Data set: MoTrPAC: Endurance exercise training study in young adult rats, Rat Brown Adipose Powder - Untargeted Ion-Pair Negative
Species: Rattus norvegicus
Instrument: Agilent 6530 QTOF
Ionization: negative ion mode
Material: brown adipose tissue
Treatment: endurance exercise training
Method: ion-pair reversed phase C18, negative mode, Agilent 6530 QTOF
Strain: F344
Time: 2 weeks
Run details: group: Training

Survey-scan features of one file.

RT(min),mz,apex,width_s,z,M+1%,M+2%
6.44,422.058,3.5e3,7,-,-,-
6.44,437.022,3.2e3,6,-,-,-
6.44,348.986,3.0e3,4,-,-,-
6.44,283.042,2.5e3,6,-,-,-
6.45,277.024,1.0e4,7,1,10,-
6.45,359.027,6.9e3,7,-,-,-
6.45,320.996,4.5e3,5,-,-,-
6.45,501.051,3.3e3,5,-,-,-
6.45,240.049,3.3e3,5,-,-,-
6.45,539.005,2.9e3,7,-,-,-
6.45,471.041,2.9e3,6,-,-,-
6.45,448.977,2.6e3,6,1,26,74
6.45,459.006,2.4e3,5,-,-,-
6.47,247.014,9.8e3,10,-,-,-
6.47,171.028,6.5e3,9,-,-,-
6.47,426.995,5.0e3,5,-,-,-
6.47,204.966,4.8e3,10,-,-,-
6.47,314.980,3.7e3,9,-,-,-
6.47,208.984,3.4e3,8,-,-,-
6.47,336.963,3.2e3,7,-,-,-
6.47,441.032,3.2e3,8,-,-,-
6.47,433.011,2.5e3,6,-,-,-
6.49,329.017,7.6e3,9,-,-,-
6.49,286.969,4.0e3,9,-,-,-
6.49,411.019,4.0e3,9,-,-,-
6.49,444.961,2.9e3,10,-,-,-
6.49,206.961,2.3e3,7,-,-,-
6.49,418.969,2.3e3,10,-,-,-
6.50,287.052,3.7e3,7,-,-,-
6.50,453.009,3.4e3,12,-,-,-
6.50,111.020,3.3e3,5,-,-,-
6.50,368.971,3.2e3,10,-,-,-
6.52,316.979,6.2e3,18,-,-,-
6.52,306.952,3.6e3,9,-,-,-
6.52,434.947,3.0e3,16,-,-,-
6.52,335.034,2.5e3,10,-,-,-
6.52,334.978,2.5e3,15,-,-,-
6.52,535.010,2.5e3,14,-,-,-
6.52,348.973,2.4e3,8,-,-,-
6.54,229.012,5.5e3,7,-,-,-
6.54,463.013,3.5e3,9,-,-,-
6.54,371.004,3.4e3,13,-,-,-
6.54,440.953,3.1e3,7,-,-,-
6.54,264.904,2.9e3,7,-,-,-
6.54,470.958,2.6e3,7,-,-,-
6.54,522.949,2.5e3,4,-,-,-
6.54,312.969,2.4e3,11,-,-,-
6.55,234.976,1.0e4,24,-,-,-
6.55,358.947,6.6e3,14,-,-,-
6.55,236.972,4.9e3,24,-,-,-
6.55,341.023,4.8e3,11,-,-,-
6.55,388.956,4.1e3,8,-,-,-
6.55,236.947,2.5e3,7,-,-,-
6.57,381.010,1.0e4,13,-,-,-
6.57,276.941,9.4e3,13,-,-,-
6.57,340.995,6.4e3,12,-,-,-
6.57,374.993,5.3e3,14,-,-,-
6.57,311.015,4.1e3,8,-,-,-
6.57,480.984,3.9e3,12,-,-,-
6.57,408.991,3.2e3,8,-,-,-
6.57,200.955,3.1e3,11,-,-,-
6.57,436.943,2.7e3,13,-,-,-
6.57,392.967,2.6e3,16,-,-,-
6.57,456.995,2.4e3,12,-,-,-
6.59,385.003,5.0e3,8,-,-,-
6.59,364.968,4.7e3,6,-,-,-
6.59,498.983,4.5e3,12,-,-,-
6.59,146.983,3.9e3,15,-,-,-
6.59,282.958,3.9e3,13,-,-,-
6.59,363.014,2.9e3,7,-,-,-
6.59,451.028,2.3e3,4,-,-,-
6.59,223.019,2.2e3,11,-,-,-
6.59,176.989,2.2e3,11,-,-,-
6.60,531.093,4.0e3,5,-,-,-
6.60,287.025,3.3e3,6,-,-,-
6.60,400.973,3.2e3,9,-,-,-
6.60,391.080,2.7e3,6,-,-,-
6.60,515.100,2.4e3,5,-,-,-
6.60,555.085,2.3e3,8,-,-,-
6.60,264.040,2.2e3,4,-,-,-
6.62,323.042,8.4e3,6,-,-,-
6.62,132.924,7.2e3,12,-,-,-
6.62,283.068,6.8e3,6,-,-,-
6.62,407.172,6.2e3,5,-,-,-
6.62,491.113,5.6e3,6,-,-,-
6.62,263.037,5.4e3,5,-,-,-
6.62,449.092,4.2e3,7,1,34,46
6.62,511.157,3.6e3,4,-,-,-
6.62,94.926,2.8e3,8,-,-,-
6.62,481.029,2.6e3,7,-,-,-
6.62,543.094,2.5e3,5,-,-,-
6.62,513.153,2.4e3,5,-,-,-
6.62,473.086,2.3e3,4,-,-,-
6.64,429.155,9.9e3,5,1,30,65
6.64,505.140,5.6e3,5,1,32,60
6.64,379.044,5.4e3,8,-,-,-
6.64,367.088,5.2e3,8,-,-,-
6.64,346.297,5.2e3,17,-,-,-
6.64,300.039,5.1e3,13,-,-,-
6.64,301.056,4.8e3,7,1,31,-
6.64,315.097,4.6e3,6,-,-,-
6.64,461.048,4.5e3,7,-,-,-
6.64,307.067,4.5e3,6,-,-,-
6.64,405.044,3.3e3,6,-,-,-
6.64,115.921,3.2e3,16,-,-,-
6.64,587.143,3.2e3,6,-,-,-
6.64,503.017,3.2e3,6,-,-,-
6.64,325.035,3.0e3,5,-,-,-
6.64,409.168,2.9e3,5,-,-,-
6.64,427.030,2.9e3,5,-,-,-
6.64,567.069,2.7e3,6,-,-,-
6.64,131.945,2.7e3,8,-,-,-
6.64,216.928,2.7e3,12,-,-,-
6.64,438.991,2.6e3,11,-,-,-
6.64,318.976,2.3e3,15,-,-,-
6.64,589.137,2.3e3,4,-,-,-
6.64,519.057,2.2e3,8,-,-,-
6.64,419.029,2.2e3,7,-,-,-
6.65,141.017,1.2e4,14,-,-,-
6.65,249.055,7.2e3,5,-,-,-
6.65,261.041,7.0e3,5,-,-,-
6.65,525.080,5.8e3,5,-,-,-
6.65,92.929,5.5e3,7,-,-,-
6.65,305.023,4.9e3,13,-,-,-
6.65,399.028,4.7e3,6,-,-,-
6.65,271.037,4.6e3,4,-,-,-
6.65,225.065,4.3e3,7,-,-,-
6.65,505.002,4.2e3,14,1,24,-
6.65,100.934,3.6e3,16,-,-,-
6.65,99.926,3.5e3,15,-,-,-
6.65,543.049,2.9e3,7,-,-,-
6.65,474.968,2.9e3,13,-,-,-
6.65,520.987,2.5e3,7,-,-,-
6.65,114.934,2.2e3,9,-,-,-
6.67,423.000,8.9e3,13,-,-,-
6.67,59.015,8.8e3,17,-,-,-
6.67,398.982,5.4e3,15,-,-,-
6.67,387.025,4.1e3,13,-,-,-
6.67,116.972,2.7e3,7,-,-,-
6.67,556.972,2.4e3,7,-,-,-
6.67,218.007,2.2e3,17,-,-,-
6.69,402.977,2.7e3,4,-,-,-
6.70,432.982,9.2e3,4,-,-,-
6.70,274.992,8.6e3,9,-,-,-
6.70,356.996,6.9e3,5,-,-,-
6.70,290.965,6.8e3,5,-,-,-
6.70,335.013,6.6e3,12,-,-,-
6.70,421.068,5.3e3,4,-,-,-
6.70,397.079,5.0e3,4,-,-,-
6.70,678.957,4.2e3,4,-,-,-
6.70,283.021,3.7e3,6,-,-,-
6.70,390.932,3.4e3,3,-,-,-
6.70,560.951,3.1e3,8,-,-,-
6.70,310.924,3.0e3,10,-,-,-
6.70,308.930,2.8e3,8,-,-,-
6.70,368.949,2.4e3,7,-,-,-
6.70,625.033,2.2e3,15,-,-,-
6.70,694.926,2.2e3,9,-,-,-
6.72,431.036,7.6e3,6,-,-,-
6.72,656.974,7.3e3,8,-,-,-
6.72,752.993,6.2e3,8,1,22,-
6.72,420.923,5.5e3,7,-,-,-
6.72,1038.947,5.2e3,10,1,26,23
6.72,580.982,4.4e3,10,-,-,-
6.72,850.969,4.3e3,8,-,-,-
6.72,768.960,4.1e3,11,-,-,-
6.72,672.940,4.0e3,8,-,-,-
6.72,866.937,3.0e3,6,-,-,-
6.72,496.917,2.9e3,7,-,-,-
6.72,1044.965,2.9e3,7,-,-,-
6.72,1136.933,2.6e3,7,-,-,-
6.74,268.977,1.1e4,9,-,-,-
6.74,828.988,1.0e4,6,1,17,14
6.74,574.964,7.8e3,9,-,-,-
6.74,1022.984,6.7e3,6,-,-,-
6.74,822.972,5.6e3,6,-,-,-
6.74,1119.001,4.5e3,7,1,30,-
6.74,650.958,4.5e3,7,-,-,-
6.74,437.057,3.8e3,6,-,-,-
6.74,594.933,2.8e3,8,-,-,-
6.74,298.887,2.4e3,7,-,-,-
6.74,862.930,2.3e3,6,-,-,-
6.75,746.978,1.2e4,7,1,17,9
6.75,1112.987,1.2e4,6,1,32,-
6.75,925.007,1.2e4,7,1,25,-
6.75,742.967,9.5e3,5,1,23,42
6.75,1108.978,8.1e3,5,1,28,59
6.75,914.982,7.5e3,5,-,-,-
6.75,1016.969,6.7e3,6,-,-,-
6.75,250.973,6.2e3,6,-,-,-
6.75,936.963,6.1e3,7,1,27,56
6.75,470.900,6.0e3,6,-,-,-
6.75,400.937,6.0e3,7,-,-,-
6.75,1130.957,5.9e3,6,1,33,53
6.75,1188.981,5.1e3,5,-,-,-
6.75,675.142,5.1e3,5,-,-,-
6.75,1194.997,4.7e3,6,1,48,-
6.75,468.901,4.5e3,5,-,-,-
6.75,764.950,4.5e3,7,-,-,-
6.75,994.987,4.5e3,5,-,-,-
